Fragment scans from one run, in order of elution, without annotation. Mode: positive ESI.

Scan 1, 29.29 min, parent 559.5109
strong (>30%): 559.517
weak (<5%): 71.087 85.101 89.059 107.967 131.067 167.104 179.128 208.181 305.245 329.133 424.164 486.280 496.292 505.287 534.135 556.110 556.371

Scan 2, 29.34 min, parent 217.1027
strong (>30%): 205.120 217.106
medium (5-30%): 105.070 121.029 131.087 137.095 161.082 163.076 175.148 177.125 202.159
weak (<5%): 88.063 97.027

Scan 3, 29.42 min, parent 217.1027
strong (>30%): 217.105
medium (5-30%): 62.982 163.037 171.119 192.098 205.120
weak (<5%): 99.079 149.121 203.141

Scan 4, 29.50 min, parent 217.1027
strong (>30%): 217.106
medium (5-30%): 67.054 135.115 173.032 176.078 177.089 203.145 204.077 205.124
weak (<5%): 135.079 136.085 150.134 163.072

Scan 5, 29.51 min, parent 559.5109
strong (>30%): 559.518
weak (<5%): 57.068 71.084 87.043 87.093 133.085 135.002 165.091 175.112 177.107 210.999 211.129 227.131 246.083 251.087 261.221 277.105 284.269 306.251 401.224 514.365 515.310 519.350 519.442 551.271 557.088

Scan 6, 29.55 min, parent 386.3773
strong (>30%): 386.382
medium (5-30%): 75.026 102.073 120.084 122.062 347.255
weak (<5%): 72.078 77.023 87.043 90.037 93.035 104.052 106.015 107.088 121.086 155.128 167.033 167.995 279.250 306.199 347.177 348.260 349.190 360.283 360.335 369.375 371.330

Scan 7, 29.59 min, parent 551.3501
strong (>30%): 551.355
weak (<5%): 111.041 171.063 239.128 513.386

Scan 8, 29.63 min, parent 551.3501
strong (>30%): 551.356
weak (<5%): 187.091 299.349 351.082 425.215

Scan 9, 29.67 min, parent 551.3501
strong (>30%): 551.355
weak (<5%): 215.089 299.348 352.214

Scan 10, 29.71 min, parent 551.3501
strong (>30%): 551.356
weak (<5%): 215.090 331.174 484.252

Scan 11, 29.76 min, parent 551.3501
strong (>30%): 551.356
weak (<5%): 58.065 96.053 186.130 215.090 426.223

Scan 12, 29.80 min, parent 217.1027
strong (>30%): 217.105
medium (5-30%): 83.049 149.096 163.076 176.143 177.124 200.141 203.145 205.126
weak (<5%): 55.054 95.049 97.103 177.065 191.167 192.104 205.080

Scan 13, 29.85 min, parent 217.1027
strong (>30%): 217.105
medium (5-30%): 111.078 119.087 135.004 136.073 160.080 205.121
weak (<5%): 161.099 165.095 192.177

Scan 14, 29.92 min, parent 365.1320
strong (>30%): 365.136
medium (5-30%): 238.113 239.026 243.099 267.070
weak (<5%): 57.068 60.080 93.072 135.084 155.043 155.085 193.165 195.038 231.063 239.234 249.137 277.231 281.095 324.321 327.191 363.221

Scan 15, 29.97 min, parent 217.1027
strong (>30%): 217.106
medium (5-30%): 118.986 119.090 136.089 147.079 177.089 189.093 191.105 205.122
weak (<5%): 73.029 85.046 117.058 135.046

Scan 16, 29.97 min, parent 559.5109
strong (>30%): 559.517
weak (<5%): 89.060 121.064 133.085 177.112 192.110 251.185 253.145 261.216 271.153 294.301 377.263 431.357 433.296 445.257 513.393 519.213

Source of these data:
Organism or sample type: Streptomyces sp.
Study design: An endophytic Streptomyces strain from Citrus was cultured in two media and analysed by LC-MS for molecular networking. Culture broth (Meio) and mycelium (Micelio) extracts, some with XAD resin, were compared.
Preparation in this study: Extracts of broth and mycelium from cultures in medium A and GYM, some with XAD resin; Agilent 6550 Q-TOF LC-MS; data converted to mzXML.
Material: culture broth
Strain: CBMAI 2043
Data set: Endophytic Streptomyces sp. CBMAI 2043
MassIVE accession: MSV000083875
